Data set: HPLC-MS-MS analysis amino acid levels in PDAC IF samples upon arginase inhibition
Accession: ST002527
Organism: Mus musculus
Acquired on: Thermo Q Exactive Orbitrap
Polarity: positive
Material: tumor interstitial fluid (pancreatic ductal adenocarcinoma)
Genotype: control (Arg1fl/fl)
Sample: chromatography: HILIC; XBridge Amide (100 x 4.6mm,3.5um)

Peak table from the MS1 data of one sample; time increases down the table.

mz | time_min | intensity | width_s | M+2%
152.022 | 9.21 | 2.0e5 | 34 | -
452.985 | 9.21 | 1.9e5 | 9 | -
279.938 | 9.21 | 1.8e5 | 13 | -
419.034 | 9.21 | 1.5e5 | 13 | -
302.063 | 9.21 | 1.3e5 | 12 | -
245.042 | 9.21 | 1.3e5 | 12 | -
283.945 | 9.21 | 1.2e5 | 10 | -
492.019 | 9.21 | 1.1e5 | 7 | -
377.915 | 9.21 | 1.0e5 | 10 | -
288.886 | 9.21 | 9.2e4 | 12 | -
306.949 | 9.21 | 8.7e4 | 10 | -
396.040 | 9.21 | 8.0e4 | 7 | -
247.912 | 9.21 | 7.8e4 | 10 | -
296.927 | 9.21 | 7.6e4 | 13 | -
154.955 | 9.21 | 6.2e4 | 9 | -
116.107 | 9.21 | 4.2e4 | 13 | -
294.929 | 9.24 | 5.3e5 | 16 | -
214.840 | 9.24 | 3.9e5 | 9 | -
286.888 | 9.24 | 3.8e5 | 13 | -
408.795 | 9.24 | 3.0e5 | 9 | -
335.073 | 9.24 | 2.8e5 | 13 | -
344.893 | 9.24 | 2.4e5 | 13 | -
176.884 | 9.24 | 1.9e5 | 10 | -
245.115 | 9.24 | 1.7e5 | 33 | -
196.952 | 9.24 | 1.7e5 | 19 | -
329.965 | 9.24 | 1.4e5 | 10 | -
196.868 | 9.24 | 1.3e5 | 14 | -
312.817 | 9.24 | 1.3e5 | 7 | -
377.975 | 9.24 | 1.3e5 | 12 | -
266.839 | 9.24 | 1.2e5 | 10 | -
410.793 | 9.24 | 1.1e5 | 6 | -
268.808 | 9.24 | 1.0e5 | 9 | -
388.860 | 9.24 | 1.0e5 | 10 | -
205.961 | 9.24 | 1.0e5 | 16 | -
381.922 | 9.24 | 9.3e4 | 7 | -
195.977 | 9.24 | 9.1e4 | 16 | -
249.928 | 9.24 | 9.1e4 | 14 | -
298.992 | 9.24 | 7.6e4 | 14 | -
314.883 | 9.24 | 7.1e4 | 9 | -
382.849 | 9.24 | 6.4e4 | 9 | -
